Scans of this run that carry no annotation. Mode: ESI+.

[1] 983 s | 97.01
50.034 20
71.960 26
78.997 999
84.971 27
93.103 30
97.008 142

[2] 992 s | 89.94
58.037 54
59.979 52
76.099 46
77.999 999
78.999 121
82.997 378
83.997 81
87.004 646

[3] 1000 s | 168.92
60.948 20
86.060 27
88.973 20
105.934 35
108.947 28
119.951 25
120.024 432
123.946 27
125.974 999
126.977 29
127.039 80
128.115 21
134.845 21
135.999 22
136.063 124
139.953 80
150.915 92
151.075 32
151.111 34
152.058 32
158.964 26
162.816 20

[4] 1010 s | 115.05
52.001 356
69.070 547
93.079 298
97.040 730
97.065 999
105.935 433
108.868 354
109.875 319

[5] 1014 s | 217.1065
83.086 18
111.044 61
111.081 43
120.024 83
129.055 12
147.081 11
155.070 999
173.081 453
175.880 13
198.931 22
199.097 444

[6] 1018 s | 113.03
50.033 165
50.900 164
55.043 182
65.899 166
95.049 999
95.086 412
98.950 196
105.935 280

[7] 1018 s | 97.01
52.982 21
61.945 30
62.888 21
68.083 25
78.997 999
88.884 28
92.875 23
97.008 123

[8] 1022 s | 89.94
50.080 44
62.946 47
68.993 81
70.924 47
77.999 999
78.999 79
82.996 469
87.004 556

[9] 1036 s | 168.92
70.014 15
86.060 29
105.935 18
109.065 25
119.951 27
120.024 476
123.081 37
123.117 21
123.945 30
125.974 999
126.977 47
127.039 61
136.063 86
139.953 80
140.952 23
150.904 17
150.914 89
151.039 24
151.076 74
151.112 20
158.964 34
161.877 15

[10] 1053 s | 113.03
52.931 131
57.906 160
57.915 121
74.091 136
78.959 141
95.049 999
95.085 315
105.935 180

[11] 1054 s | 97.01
59.069 48
69.913 45
78.050 51
78.997 999
89.040 52
97.008 106

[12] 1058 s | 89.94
58.031 59
68.994 171
72.044 81
77.999 999
82.997 548
83.997 68
87.004 592
88.005 105

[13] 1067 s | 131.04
89.940 18
98.047 13
105.935 24
112.956 999
119.951 10
120.024 235
123.945 14
123.976 11

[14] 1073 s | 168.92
56.088 18
58.946 20
67.882 15
82.997 17
86.060 38
91.896 15
105.935 35
106.136 16
111.045 17
111.854 20
120.024 474
123.081 33
123.945 38
125.974 999
126.977 39
127.039 77
136.063 86
139.953 84
140.953 31
150.915 66
151.076 54
152.057 26

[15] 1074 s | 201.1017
53.998 6
56.893 6
64.989 6
105.935 12
108.045 541
113.964 9
113.979 7
120.024 211
123.945 7
133.116 6
142.840 7
156.983 10
158.154 15
159.117 9
159.946 62
170.998 17
173.035 12
177.956 24
183.101 12
184.076 42
191.925 40
201.103 999

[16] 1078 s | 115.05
58.073 238
65.882 239
69.070 480
91.956 355
93.941 203
97.004 267
97.065 999
101.104 212
103.090 214
105.935 420

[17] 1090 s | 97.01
53.923 23
57.919 24
64.000 27
78.997 999
83.997 24
97.008 120

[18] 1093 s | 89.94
57.027 28
59.082 30
68.993 164
72.081 814
77.999 999
78.997 29
78.999 30
80.045 31
82.997 468
84.984 36
87.004 704

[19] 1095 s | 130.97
78.997 11
86.018 42
89.940 16
105.935 14
112.956 827
120.024 999
130.967 468

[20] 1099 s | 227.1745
55.041 12
89.069 11
100.112 24
101.116 31
109.073 16
109.103 14
120.024 333
127.034 12
128.940 13
130.048 13
133.081 14
136.111 14
138.035 27
181.959 13
198.781 13
204.060 13
206.060 16
210.168 999
213.786 14
227.176 20

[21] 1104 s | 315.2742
105.935 43
120.024 999
138.034 33
152.166 17
187.113 18
211.033 16
217.051 95
227.176 438
233.128 21
241.004 559
252.828 389
255.211 18
270.839 394
271.064 45
288.850 71
291.893 18
295.008 18
296.887 22
297.006 21
297.139 97
297.899 48
298.038 42

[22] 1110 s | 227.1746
100.112 127
117.139 30
209.165 999
227.176 348

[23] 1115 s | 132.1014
88.076 999
114.091 118
120.024 248

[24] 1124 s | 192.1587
98.097 19
116.107 28
156.139 166
174.149 999
192.160 406

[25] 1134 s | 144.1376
72.081 623
74.096 237
81.070 24
83.026 12
84.081 55
86.096 50
89.007 12
98.096 938
99.080 35
100.112 999
104.947 14
116.107 370
118.995 12
120.024 245
126.091 91
126.128 736
129.115 45
133.852 15
138.034 17
139.024 15
144.138 589

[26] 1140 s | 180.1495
109.076 32
111.092 15
120.024 24
122.096 61
137.107 698
138.964 12
139.123 129
156.974 10
159.975 14
163.123 597
180.149 999

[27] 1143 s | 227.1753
100.112 120
117.139 25
209.165 999
227.175 172

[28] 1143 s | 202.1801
62.060 115
84.081 61
88.076 26
108.044 29
120.024 48
123.117 210
128.107 39
146.118 999
184.133 33
184.170 90
184.960 23
202.180 674

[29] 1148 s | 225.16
81.070 21
98.096 167
115.123 31
120.024 13
128.071 11
139.087 11
178.123 86
182.129 13
189.139 12
196.133 150
207.149 999
208.133 96
225.160 66

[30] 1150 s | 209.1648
82.065 17
83.085 23
84.081 12
96.081 29
98.096 15
100.112 450
110.060 52
120.024 19
122.060 11
127.087 299
139.087 459
139.123 9
146.118 20
147.121 13
150.112 11
151.116 5
191.154 5
192.138 42
209.165 999

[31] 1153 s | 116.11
61.013 13
72.081 107
94.056 18
98.096 999

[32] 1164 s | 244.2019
100.112 128
117.139 39
120.024 10
209.165 999
210.149 21
226.191 25
227.175 880
244.202 482

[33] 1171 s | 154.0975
84.081 124
109.076 14
111.092 157
120.024 10
126.103 130
127.087 48
137.071 999
154.098 29

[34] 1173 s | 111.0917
51.699 255
51.724 216
53.292 210
54.697 196
58.065 275
66.373 207
74.194 219
74.411 208
76.568 221
76.630 218
79.739 208
80.515 203
83.085 185
83.430 192
88.371 227
97.526 219
101.556 999
103.517 213
107.881 244

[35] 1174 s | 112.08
63.999 833
64.999 809
66.067 999
67.093 872
68.992 836
74.089 875
89.972 863
90.999 916
95.905 958
108.063 921

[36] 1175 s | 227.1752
100.112 113
117.139 25
209.165 999
227.175 115

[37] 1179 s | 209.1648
82.065 22
83.085 40
84.081 23
94.065 9
96.081 37
98.096 18
100.112 601
110.060 74
120.024 30
122.060 17
127.087 434
139.087 661
166.159 12
191.154 7
192.138 61
209.165 999

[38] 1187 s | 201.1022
80.050 5
94.065 9
108.044 498
120.024 32
184.076 52
201.102 999

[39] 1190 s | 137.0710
58.065 20
68.049 10
80.049 13
81.045 20
82.029 35
82.065 101
92.049 69
95.024 11
95.086 11
109.040 202
109.076 393
110.060 999
119.060 13
120.024 102

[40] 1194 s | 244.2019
100.112 107
117.139 41
209.165 999
210.149 23
226.191 24
227.175 880
244.202 486

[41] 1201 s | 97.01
56.048 64
58.065 201
78.997 999
88.913 71
97.008 103

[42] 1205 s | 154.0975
84.081 173
109.076 16
111.092 219
120.024 14
126.066 10
126.103 112
127.087 76
137.071 999

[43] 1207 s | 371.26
227.175 30
244.202 107
336.228 76
337.212 267
353.255 59
354.239 999
355.070 44

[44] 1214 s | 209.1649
82.065 24
83.086 33
84.081 20
96.081 42
98.097 20
100.112 620
110.060 88
120.024 41
122.060 21
126.091 11
127.087 515
139.087 801
149.060 9
166.160 10
190.933 9
192.139 74
209.165 999

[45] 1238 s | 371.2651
210.149 28
227.175 57
244.202 153
336.228 124
337.212 458
353.255 67
354.239 999
371.265 179

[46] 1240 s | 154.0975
84.081 200
109.076 13
111.092 244
120.024 17
126.066 10
126.103 101
127.087 91
137.071 999

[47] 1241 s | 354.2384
209.165 56
210.149 164
226.192 17
227.176 56
228.159 43
336.228 454
337.212 999

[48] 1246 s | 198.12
54.970 29
58.006 28
58.065 46
84.984 27
111.092 258
116.107 39
120.024 295
122.096 27
153.911 43
154.134 284
158.085 27
169.930 999
170.914 167
171.921 39
177.936 53
180.150 627
180.935 77
181.096 34
185.901 45
187.941 34
193.930 207
195.946 381

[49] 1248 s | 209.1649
82.065 21
83.086 30
84.081 17
94.065 7
96.081 36
98.096 15
100.112 515
110.060 62
120.024 10
122.060 13
127.087 386
139.087 599
166.159 8
192.138 54
209.165 999

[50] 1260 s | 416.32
106.078 19
107.854 22
120.024 75
142.143 21
216.832 22
246.268 25
261.963 24
277.349 26
318.896 999
322.908 25
335.784 22
336.907 825
371.227 46
371.317 41
398.862 107

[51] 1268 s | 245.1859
100.112 132
117.139 69
147.043 14
199.962 26
209.165 999
210.149 67
210.168 33
227.176 608
228.123 15
228.160 27
228.179 39
245.186 37

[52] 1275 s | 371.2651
227.175 27
244.202 109
336.228 82
337.212 276
353.255 65
354.239 999
355.070 12

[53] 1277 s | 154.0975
58.065 24
84.081 215
109.076 15
111.092 261
120.024 55
126.103 89
127.087 104
137.042 15
137.071 999
139.891 10

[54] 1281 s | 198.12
58.065 31
111.092 194
120.024 88
137.107 29
140.953 23
152.902 28
153.911 37
154.134 239
169.930 999
170.914 147
171.922 55
177.935 49
179.952 29
180.150 403
180.935 83
181.097 36
181.917 44
185.901 30
187.940 37
188.924 25
193.930 210
195.946 363

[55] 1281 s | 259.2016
98.096 18
100.112 111
114.091 66
114.128 999
120.024 39
128.071 29
131.154 554
136.006 14
156.138 18
205.134 15
209.133 24
210.149 182
214.144 50
223.144 49
223.181 751
224.128 17
225.159 24
228.159 21
241.155 253
241.191 505
242.139 339
259.202 501

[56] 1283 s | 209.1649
82.065 29
83.085 41
84.081 27
96.081 37
98.097 17
100.112 690
110.060 91
120.024 8
122.060 17
126.091 9
127.087 468
139.087 754
166.159 8
191.154 8
192.138 75
209.165 999

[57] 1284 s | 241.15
96.081 29
100.112 34
113.108 35
114.091 130
120.023 26
127.123 24
128.070 25
143.118 71
194.965 12
197.165 37
199.144 13
205.134 91
207.936 20
213.160 32
222.960 98
222.993 198
223.144 999
223.179 23
223.940 38
223.977 119
224.128 360
225.102 13

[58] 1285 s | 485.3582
178.078 12
184.170 999
185.173 492
202.108 93
203.111 53
211.842 12
274.316 13
302.196 669
303.200 561
307.829 14
329.375 13
343.307 76
345.239 163
346.242 141
383.088 15
385.270 504
386.273 922
423.502 12
424.305 19
425.307 34
468.355 146
469.339 48

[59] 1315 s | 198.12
68.989 25
108.940 21
111.092 190
120.024 68
124.146 21
136.006 29
137.108 28
145.056 21
153.911 27
154.134 262
156.066 22
163.212 23
169.930 999
170.914 202
177.935 66
180.150 318
180.935 60
181.097 44
187.941 59
193.930 187
195.930 57
195.946 399

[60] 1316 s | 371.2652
227.175 24
244.202 101
336.228 63
337.212 237
353.255 60
354.239 999
355.070 31

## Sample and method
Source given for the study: environmental samples
Instrument: LTQ Orbitrap Velos Pro
Preparation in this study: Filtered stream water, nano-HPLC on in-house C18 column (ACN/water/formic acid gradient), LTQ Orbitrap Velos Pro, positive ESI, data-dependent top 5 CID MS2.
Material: stream water
Health: hydraulic fracturing impacted
Microcosm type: biotic
Treatment: DBNPA biocide
Time: day 7
Setting: Alex Branch stream
Data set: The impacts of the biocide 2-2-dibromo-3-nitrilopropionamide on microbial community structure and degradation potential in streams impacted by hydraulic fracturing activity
